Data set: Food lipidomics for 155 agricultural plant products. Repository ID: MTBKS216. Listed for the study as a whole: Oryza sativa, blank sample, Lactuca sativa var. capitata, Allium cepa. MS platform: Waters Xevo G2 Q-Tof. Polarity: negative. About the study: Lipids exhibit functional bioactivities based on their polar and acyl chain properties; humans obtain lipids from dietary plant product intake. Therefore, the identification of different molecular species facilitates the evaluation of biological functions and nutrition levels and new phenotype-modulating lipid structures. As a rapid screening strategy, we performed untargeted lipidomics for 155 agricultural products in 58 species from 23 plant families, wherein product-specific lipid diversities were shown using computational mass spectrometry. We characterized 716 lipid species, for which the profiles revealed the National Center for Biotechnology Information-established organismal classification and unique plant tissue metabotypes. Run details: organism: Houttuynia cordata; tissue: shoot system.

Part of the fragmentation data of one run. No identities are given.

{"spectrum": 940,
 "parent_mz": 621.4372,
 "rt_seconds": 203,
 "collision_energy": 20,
 "peaks": {"619.4103": 1000}}

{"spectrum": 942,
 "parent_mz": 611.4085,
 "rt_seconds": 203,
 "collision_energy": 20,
 "peaks": {"169.1633": 714, "486.9401": 1000}}

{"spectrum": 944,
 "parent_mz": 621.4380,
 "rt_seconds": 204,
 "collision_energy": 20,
 "peaks": {"113.0308": 390, "138.0363": 312, "170.8964": 1000, "263.9448": 234, "330.3281": 351, "532.3268": 584, "575.4116": 506, "576.3617": 260, "621.4420": 493}}

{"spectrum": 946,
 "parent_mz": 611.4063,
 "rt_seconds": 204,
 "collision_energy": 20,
 "peaks": {"168.9517": 240, "178.8466": 1000, "202.0240": 544, "349.3167": 253}}

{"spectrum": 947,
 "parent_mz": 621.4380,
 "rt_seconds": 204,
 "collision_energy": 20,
 "peaks": {"485.3242": 243, "486.3084": 243, "524.9927": 473, "590.5040": 1000}}

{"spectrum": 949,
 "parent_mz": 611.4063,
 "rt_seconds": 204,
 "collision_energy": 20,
 "peaks": {"570.4444": 1000}}

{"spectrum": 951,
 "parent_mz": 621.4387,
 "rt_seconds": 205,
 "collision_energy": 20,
 "peaks": {"170.8132": 553, "179.0534": 658, "242.0698": 1000, "264.8399": 895, "485.3234": 579}}

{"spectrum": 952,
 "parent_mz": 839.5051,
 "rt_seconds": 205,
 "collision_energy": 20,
 "peaks": {"101.0253": 5, "125.0284": 6, "152.9940": 5, "164.9860": 8, "225.0019": 27, "225.0154": 42, "226.0190": 5, "281.0342": 17, "396.4539": 9, "420.4630": 15, "559.2595": 25, "561.2454": 7, "561.2819": 20, "582.3036": 5, "659.3687": 17, "685.3883": 7, "837.6574": 8, "839.4975": 1000}}

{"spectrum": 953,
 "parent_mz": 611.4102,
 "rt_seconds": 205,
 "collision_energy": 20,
 "peaks": {"117.7071": 500, "167.6119": 528, "327.2613": 1000, "527.3867": 917, "586.4280": 750}}

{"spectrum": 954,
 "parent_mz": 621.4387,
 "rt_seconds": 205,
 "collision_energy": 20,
 "peaks": {"108.0924": 1000, "163.0013": 826}}

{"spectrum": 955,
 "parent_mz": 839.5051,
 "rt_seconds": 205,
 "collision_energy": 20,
 "peaks": {"118.9806": 9, "127.0368": 6, "127.0452": 9, "145.0557": 14, "152.9851": 7, "206.9841": 6, "207.0012": 13, "208.0062": 9, "225.0070": 85, "225.0164": 39, "226.0130": 8, "227.0088": 36, "365.2642": 6, "406.2935": 13, "415.1163": 7, "443.5162": 6, "559.2542": 32, "559.2963": 5, "561.2726": 49, "579.2744": 8, "677.1671": 6, "839.5052": 1000}}

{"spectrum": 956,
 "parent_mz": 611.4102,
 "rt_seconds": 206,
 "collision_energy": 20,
 "peaks": {"294.1382": 1000, "435.3588": 684}}

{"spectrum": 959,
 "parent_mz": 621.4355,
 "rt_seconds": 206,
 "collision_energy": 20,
 "peaks": {"137.7805": 724, "180.7755": 759, "554.2335": 759, "579.3398": 1000}}

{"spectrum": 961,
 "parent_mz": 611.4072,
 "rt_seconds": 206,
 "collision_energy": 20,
 "peaks": {"178.8414": 244, "183.8773": 500, "494.1101": 256, "585.4600": 1000}}

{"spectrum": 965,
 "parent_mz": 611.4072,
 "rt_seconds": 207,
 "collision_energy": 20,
 "peaks": {"119.0518": 1000, "171.1322": 946, "265.2176": 757, "329.1236": 541, "504.1087": 567}}

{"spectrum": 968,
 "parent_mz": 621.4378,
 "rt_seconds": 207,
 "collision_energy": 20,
 "peaks": {"142.8759": 643, "207.1377": 1000, "425.2888": 964, "450.3395": 786, "461.0572": 679}}

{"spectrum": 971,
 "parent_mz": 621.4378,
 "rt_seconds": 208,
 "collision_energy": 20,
 "peaks": {"222.1828": 1000}}

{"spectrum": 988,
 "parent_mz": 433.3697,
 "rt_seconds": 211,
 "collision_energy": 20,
 "peaks": {"137.0246": 55, "151.1154": 89, "153.1325": 62, "183.1729": 169, "184.1771": 137, "189.1675": 62, "195.1626": 66, "196.1748": 57, "199.1694": 148, "205.1868": 73, "223.1747": 116, "223.2025": 1000, "224.2101": 248, "249.1832": 66, "251.1970": 248, "251.7630": 52, "252.1974": 96, "252.2155": 187, "253.1988": 59, "280.2344": 84, "360.3264": 46, "415.3630": 128}}

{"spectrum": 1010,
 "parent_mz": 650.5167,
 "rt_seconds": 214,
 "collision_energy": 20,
 "peaks": {"232.1596": 29, "232.1795": 27, "386.3101": 18, "483.4828": 23, "514.4478": 333, "514.4727": 271, "515.4738": 315, "516.4716": 33, "650.5148": 1000}}

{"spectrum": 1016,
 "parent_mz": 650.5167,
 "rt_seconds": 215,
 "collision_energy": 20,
 "peaks": {"135.0518": 21, "162.0567": 29, "233.1819": 24, "514.4626": 692, "515.4725": 271, "650.5195": 1000}}

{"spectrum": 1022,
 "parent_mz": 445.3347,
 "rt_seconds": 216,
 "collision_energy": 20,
 "peaks": {"125.0238": 88, "136.0156": 29, "137.0292": 36, "138.0281": 22, "145.0386": 22, "150.0314": 34, "169.1563": 54, "175.0388": 32, "209.1967": 27, "237.1845": 40, "237.2324": 47, "246.2261": 88, "290.2114": 68, "347.3326": 63, "348.3453": 55, "358.3178": 27, "363.3211": 160, "364.3434": 24, "404.3226": 26, "417.3376": 197, "418.3437": 198, "445.3318": 1000}}

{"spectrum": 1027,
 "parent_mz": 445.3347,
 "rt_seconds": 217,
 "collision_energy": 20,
 "peaks": {"124.0110": 234, "125.0287": 80, "136.0162": 153, "147.0449": 137, "151.0023": 135, "152.0233": 60, "155.8082": 142, "179.0359": 95, "223.2079": 124, "249.1939": 102, "307.3004": 49, "321.3112": 135, "347.3170": 489, "359.3107": 51, "363.3178": 246, "364.3293": 186, "373.3620": 84, "390.3330": 84, "417.3394": 454, "417.4687": 71, "418.3447": 241, "445.3289": 1000}}

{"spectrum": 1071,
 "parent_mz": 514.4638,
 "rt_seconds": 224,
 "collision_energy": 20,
 "peaks": {"138.0185": 5, "153.1265": 48, "203.9953": 10, "232.1761": 41, "234.1914": 12, "253.2480": 15, "277.2068": 12, "278.2247": 37, "281.2739": 55, "282.2979": 7, "286.7234": 21, "354.3268": 7, "360.3388": 8, "383.3433": 7, "386.3138": 24, "387.3136": 18, "388.3242": 6, "391.3534": 6, "505.3605": 13, "507.3443": 5, "514.4629": 1000}}

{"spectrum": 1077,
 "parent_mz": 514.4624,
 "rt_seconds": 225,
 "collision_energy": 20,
 "peaks": {"113.0220": 32, "189.9795": 33, "253.0964": 92, "277.2154": 970, "278.2196": 307, "387.3098": 38, "514.4584": 1000}}

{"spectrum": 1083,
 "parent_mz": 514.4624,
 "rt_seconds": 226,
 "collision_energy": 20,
 "peaks": {"253.0931": 95, "277.2168": 1000, "278.2221": 306, "514.4673": 34}}

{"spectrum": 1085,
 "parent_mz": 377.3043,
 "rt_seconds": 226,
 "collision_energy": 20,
 "peaks": {"151.1066": 79, "153.1305": 92, "155.1457": 79, "161.0637": 39, "171.1401": 31, "178.1552": 39, "181.1640": 31, "195.1799": 127, "197.1513": 96, "205.1652": 31, "221.1561": 160, "223.1717": 245, "224.1646": 60, "225.1531": 35, "231.1478": 74, "245.0876": 50, "281.2784": 34, "282.2937": 125, "335.2867": 50, "359.2996": 31, "363.3227": 74, "377.3060": 1000}}

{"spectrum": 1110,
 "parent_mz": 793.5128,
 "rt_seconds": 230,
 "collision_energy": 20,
 "peaks": {"122.9726": 16, "164.9830": 13, "166.9994": 7, "206.9862": 7, "207.0032": 8, "225.0018": 61, "225.0167": 19, "227.0080": 5, "537.2740": 65, "537.3133": 16, "538.2902": 36, "793.5155": 1000}}

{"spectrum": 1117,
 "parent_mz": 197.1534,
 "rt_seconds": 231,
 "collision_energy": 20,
 "peaks": {"195.1572": 1000}}

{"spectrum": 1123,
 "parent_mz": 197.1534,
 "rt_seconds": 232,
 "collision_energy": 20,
 "peaks": {"151.1103": 734, "153.1265": 190, "179.1472": 1000, "180.0909": 234, "197.1567": 823}}

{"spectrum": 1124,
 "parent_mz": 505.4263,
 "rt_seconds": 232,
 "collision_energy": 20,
 "peaks": {"169.1227": 496, "170.1275": 59, "171.1434": 36, "197.1542": 765, "198.1551": 64, "227.0205": 103, "391.4691": 69, "421.4020": 134, "421.4362": 66, "432.4595": 82, "433.4529": 41, "440.3680": 84, "441.4128": 54, "459.4046": 37, "461.4425": 671, "461.4856": 239, "462.4081": 414, "462.4667": 197, "462.5074": 65, "463.4149": 202, "488.3620": 42, "505.4314": 1000}}

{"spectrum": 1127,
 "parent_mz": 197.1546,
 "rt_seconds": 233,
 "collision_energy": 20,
 "peaks": {"137.9509": 333, "153.1281": 463, "161.1363": 481, "171.1373": 907, "179.1460": 685, "183.8585": 389, "194.8493": 370, "197.1525": 1000}}

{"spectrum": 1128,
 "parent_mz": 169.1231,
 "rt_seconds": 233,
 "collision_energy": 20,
 "peaks": {"116.0226": 1000, "169.1228": 780}}

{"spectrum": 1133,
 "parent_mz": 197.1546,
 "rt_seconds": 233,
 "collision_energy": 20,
 "peaks": {"116.4721": 282, "179.1485": 535, "197.1511": 1000}}

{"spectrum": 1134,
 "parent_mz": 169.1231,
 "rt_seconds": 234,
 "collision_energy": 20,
 "peaks": {"152.1051": 189, "169.1227": 1000}}

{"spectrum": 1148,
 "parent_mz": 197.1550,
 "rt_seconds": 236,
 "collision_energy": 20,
 "peaks": {"153.1269": 687, "197.1559": 1000}}

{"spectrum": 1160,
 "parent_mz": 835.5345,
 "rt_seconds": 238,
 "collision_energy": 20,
 "peaks": {"100.9335": 24, "152.9990": 29, "222.9917": 21, "241.0119": 167, "255.2377": 191, "256.2352": 64, "280.2373": 20, "281.2470": 260, "282.2559": 51, "391.2285": 72, "392.2180": 20, "393.2314": 40, "417.2792": 27, "478.2455": 15, "516.2886": 46, "516.4356": 53, "553.2873": 66, "554.2703": 13, "571.2649": 12, "572.2750": 11, "579.2950": 84, "835.5256": 1000}}

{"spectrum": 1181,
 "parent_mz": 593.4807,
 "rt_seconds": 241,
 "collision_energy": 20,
 "peaks": {"171.1349": 269, "195.1670": 237, "223.1691": 247, "225.1577": 301, "377.2960": 1000, "377.3546": 634}}

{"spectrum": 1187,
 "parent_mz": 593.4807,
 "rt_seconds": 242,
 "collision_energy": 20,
 "peaks": {"197.1553": 154, "377.2705": 164, "377.3228": 1000}}

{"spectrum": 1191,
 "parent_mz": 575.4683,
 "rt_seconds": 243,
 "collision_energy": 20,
 "peaks": {"195.1729": 220, "197.1548": 322, "198.1591": 35, "221.1646": 31, "223.1670": 76, "360.2993": 38, "377.3068": 1000, "378.3106": 263}}

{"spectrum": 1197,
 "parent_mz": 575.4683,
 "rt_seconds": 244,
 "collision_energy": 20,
 "peaks": {"171.1425": 31, "195.1721": 59, "197.1514": 320, "197.1630": 128, "198.1603": 34, "221.1509": 59, "223.1711": 51, "377.3103": 1000, "378.3060": 270}}

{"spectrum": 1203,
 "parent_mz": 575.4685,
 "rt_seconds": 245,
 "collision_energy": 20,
 "peaks": {"172.0061": 56, "195.1733": 74, "197.1465": 153, "198.1559": 39, "223.1635": 35, "377.2670": 291, "377.3054": 1000, "378.3126": 189, "559.4370": 77}}

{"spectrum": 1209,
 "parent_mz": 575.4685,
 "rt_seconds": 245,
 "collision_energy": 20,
 "peaks": {"109.0302": 30, "195.1769": 58, "197.1565": 624, "198.1574": 49, "282.2822": 53, "355.8336": 73, "360.3246": 30, "377.2665": 46, "377.3047": 1000, "378.2864": 50, "378.3055": 66, "379.3140": 97, "530.4640": 33, "575.4610": 32}}

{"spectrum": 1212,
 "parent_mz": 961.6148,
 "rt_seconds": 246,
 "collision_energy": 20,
 "peaks": {"144.0386": 141, "163.8531": 182, "253.0879": 172, "255.2313": 434, "255.2445": 405, "256.2227": 1000, "277.2133": 151, "279.2333": 884, "280.2339": 359, "287.0786": 197, "379.1331": 146, "380.1274": 222, "381.3284": 258, "397.1027": 354, "397.1363": 384, "635.3733": 606, "659.3611": 207, "661.2844": 162, "915.5303": 141, "915.6061": 808, "915.6923": 217, "916.6277": 332}}

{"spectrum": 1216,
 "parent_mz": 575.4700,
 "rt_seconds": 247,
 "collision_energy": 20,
 "peaks": {"195.1761": 37, "197.1536": 347, "223.1694": 117, "332.2898": 39, "349.3200": 52, "359.3044": 33, "377.3046": 1000, "377.3411": 99, "377.4663": 88, "378.3178": 64, "486.4740": 66, "502.4272": 42, "571.1514": 210}}

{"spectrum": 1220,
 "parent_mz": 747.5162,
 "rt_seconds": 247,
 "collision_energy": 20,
 "peaks": {"255.2302": 1000, "256.2355": 139, "256.2544": 35, "281.2440": 135, "281.3380": 59, "282.2499": 93}}

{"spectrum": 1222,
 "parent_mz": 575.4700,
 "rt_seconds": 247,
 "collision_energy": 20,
 "peaks": {"171.1369": 69, "195.1780": 98, "197.1629": 79, "223.1698": 84, "377.3060": 1000, "378.3147": 345, "473.4404": 31}}

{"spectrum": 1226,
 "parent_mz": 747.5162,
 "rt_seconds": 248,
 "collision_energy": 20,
 "peaks": {"243.1047": 76, "255.2367": 1000, "256.2358": 119, "281.2498": 523, "336.2331": 48, "337.6698": 56, "491.2737": 105, "550.4175": 58, "556.5106": 41}}

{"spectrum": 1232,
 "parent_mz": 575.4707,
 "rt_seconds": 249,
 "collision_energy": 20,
 "peaks": {"197.1573": 1000, "198.1588": 73, "360.2935": 171, "375.2720": 110, "377.3143": 768, "378.2781": 114, "378.3075": 370, "517.4179": 219}}

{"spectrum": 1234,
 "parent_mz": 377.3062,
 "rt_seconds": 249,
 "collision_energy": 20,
 "peaks": {"109.0352": 39, "119.0506": 19, "153.1294": 94, "155.1449": 217, "156.1460": 21, "171.1368": 95, "172.1494": 39, "177.1651": 51, "195.1727": 581, "196.1758": 68, "205.1664": 39, "220.1945": 27, "221.1415": 50, "221.1559": 82, "222.1615": 40, "223.1684": 336, "223.1914": 26, "224.1756": 83, "281.2828": 55, "281.3087": 18, "359.3065": 22, "377.3057": 1000}}

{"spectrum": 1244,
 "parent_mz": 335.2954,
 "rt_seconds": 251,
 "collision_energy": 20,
 "peaks": {"152.1117": 13, "152.1757": 24, "155.1453": 64, "179.1378": 21, "181.1102": 17, "181.1550": 261, "181.1722": 75, "182.1638": 40, "197.1642": 72, "205.1624": 16, "219.0156": 12, "231.1762": 55, "237.1740": 13, "237.1928": 31, "335.2921": 1000}}

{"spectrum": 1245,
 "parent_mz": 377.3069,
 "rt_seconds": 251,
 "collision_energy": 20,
 "peaks": {"109.0323": 14, "114.9816": 13, "153.1318": 101, "154.1297": 13, "155.1452": 172, "156.1510": 45, "171.1402": 29, "195.1740": 394, "196.1739": 20, "197.1550": 24, "218.2615": 24, "221.1529": 80, "222.1546": 13, "223.1674": 335, "224.1712": 37, "276.7848": 16, "281.2862": 24, "282.2945": 25, "335.2890": 32, "359.2963": 56, "360.2916": 12, "377.3058": 1000}}

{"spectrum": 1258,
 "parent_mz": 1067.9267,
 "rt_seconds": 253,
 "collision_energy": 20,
 "peaks": {"135.0233": 38, "197.1475": 394, "197.1557": 1000, "198.1566": 306, "392.2135": 60, "533.4562": 31, "534.4605": 45}}

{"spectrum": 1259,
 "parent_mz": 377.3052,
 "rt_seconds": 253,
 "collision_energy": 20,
 "peaks": {"106.0408": 22, "153.1200": 43, "153.1305": 66, "154.1267": 29, "155.1431": 286, "171.1307": 136, "171.1400": 64, "177.1648": 53, "195.1738": 575, "196.1796": 83, "197.1517": 46, "201.9457": 21, "205.1649": 44, "221.1561": 164, "222.1594": 31, "223.1673": 406, "223.2561": 84, "224.1759": 100, "281.2874": 56, "359.2883": 63, "360.3022": 59, "377.3041": 1000}}

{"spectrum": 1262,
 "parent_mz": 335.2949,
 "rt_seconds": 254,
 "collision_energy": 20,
 "peaks": {"125.9466": 9, "142.8786": 20, "153.0613": 12, "153.1261": 25, "155.1408": 18, "155.1548": 52, "179.1459": 37, "179.1916": 15, "181.1565": 264, "182.1637": 76, "195.1745": 26, "231.0242": 9, "251.2015": 15, "307.3070": 32, "317.2627": 10, "335.2965": 1000}}

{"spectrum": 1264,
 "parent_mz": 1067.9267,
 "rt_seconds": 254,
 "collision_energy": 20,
 "peaks": {"197.1327": 39, "197.1560": 1000, "198.1560": 311, "353.0771": 41, "535.4734": 111}}

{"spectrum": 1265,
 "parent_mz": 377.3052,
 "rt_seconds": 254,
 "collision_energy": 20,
 "peaks": {"119.0444": 23, "153.1280": 138, "155.1411": 233, "155.1527": 46, "156.1464": 31, "171.1353": 56, "171.1461": 52, "177.1680": 22, "178.1797": 23, "181.1508": 19, "195.1414": 16, "195.1651": 245, "195.1763": 393, "196.1758": 49, "197.1471": 27, "221.1532": 148, "222.1524": 24, "223.1718": 417, "224.1691": 53, "281.2873": 24, "359.2954": 68, "377.3043": 1000}}

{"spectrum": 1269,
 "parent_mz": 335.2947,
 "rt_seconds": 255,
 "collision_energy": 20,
 "peaks": {"142.8733": 14, "155.1217": 11, "155.1395": 35, "179.1400": 14, "180.1470": 28, "181.1582": 148, "182.2056": 13, "193.1536": 10, "236.1840": 10, "335.2949": 1000}}

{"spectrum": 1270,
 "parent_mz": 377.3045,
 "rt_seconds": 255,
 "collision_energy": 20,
 "peaks": {"153.1220": 58, "153.1349": 37, "155.1283": 18, "155.1458": 131, "155.1654": 17, "169.1649": 19, "171.1365": 32, "172.1360": 20, "177.1665": 17, "177.1797": 24, "178.1671": 18, "195.1751": 367, "196.1741": 25, "196.1923": 16, "197.1597": 17, "221.1481": 146, "223.1721": 305, "224.1691": 63, "281.2866": 23, "359.2913": 44, "360.3055": 39, "377.3087": 1000}}

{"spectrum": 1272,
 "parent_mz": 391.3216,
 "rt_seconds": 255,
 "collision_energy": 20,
 "peaks": {"153.1270": 208, "155.1445": 82, "167.1328": 32, "167.1465": 28, "169.1628": 111, "171.1422": 49, "181.1617": 29, "185.1565": 53, "194.1608": 65, "195.1702": 368, "209.1933": 193, "209.2144": 53, "210.1932": 53, "219.1903": 68, "221.1510": 50, "223.1712": 271, "235.1700": 213, "237.1859": 111, "347.3354": 29, "373.3047": 36, "374.2995": 52, "391.3224": 1000}}

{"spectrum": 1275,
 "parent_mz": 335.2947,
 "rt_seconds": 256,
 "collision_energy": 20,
 "peaks": {"142.8849": 41, "155.1326": 38, "181.1530": 50, "181.1607": 113, "181.1752": 32, "206.1784": 45, "209.1942": 115, "290.3112": 35, "335.2947": 1000}}

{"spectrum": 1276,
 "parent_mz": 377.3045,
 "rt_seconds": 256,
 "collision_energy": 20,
 "peaks": {"106.0426": 37, "147.0442": 21, "153.1228": 126, "153.1374": 37, "155.1434": 231, "171.1378": 76, "172.1439": 21, "195.1739": 470, "196.1752": 117, "197.1620": 43, "205.1572": 48, "206.1611": 21, "221.1381": 98, "221.1559": 210, "223.1661": 328, "223.1883": 39, "245.1501": 26, "281.2869": 53, "282.2835": 58, "309.2913": 21, "359.2923": 34, "377.3064": 1000}}

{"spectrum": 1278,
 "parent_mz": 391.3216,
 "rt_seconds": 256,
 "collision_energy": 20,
 "peaks": {"135.0502": 123, "153.1307": 69, "155.1432": 76, "169.1563": 136, "185.1560": 103, "193.1548": 63, "195.1676": 400, "195.1843": 62, "196.1831": 74, "196.2053": 39, "197.1561": 41, "209.1831": 263, "221.1553": 69, "223.1738": 191, "225.1456": 65, "235.1678": 53, "237.1831": 56, "238.1892": 44, "240.0224": 136, "295.3001": 76, "373.3130": 52, "391.3173": 1000}}

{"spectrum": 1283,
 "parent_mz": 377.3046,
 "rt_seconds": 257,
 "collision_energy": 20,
 "peaks": {"106.0381": 22, "109.0360": 37, "123.0443": 46, "153.1243": 113, "153.1359": 32, "155.1422": 266, "171.1347": 19, "174.0774": 19, "177.1631": 19, "178.1673": 16, "195.1715": 474, "196.1753": 61, "196.1901": 33, "205.1731": 21, "221.1534": 142, "223.1686": 424, "224.1786": 49, "224.2632": 16, "281.2862": 21, "282.2896": 23, "359.3031": 32, "377.3090": 1000}}
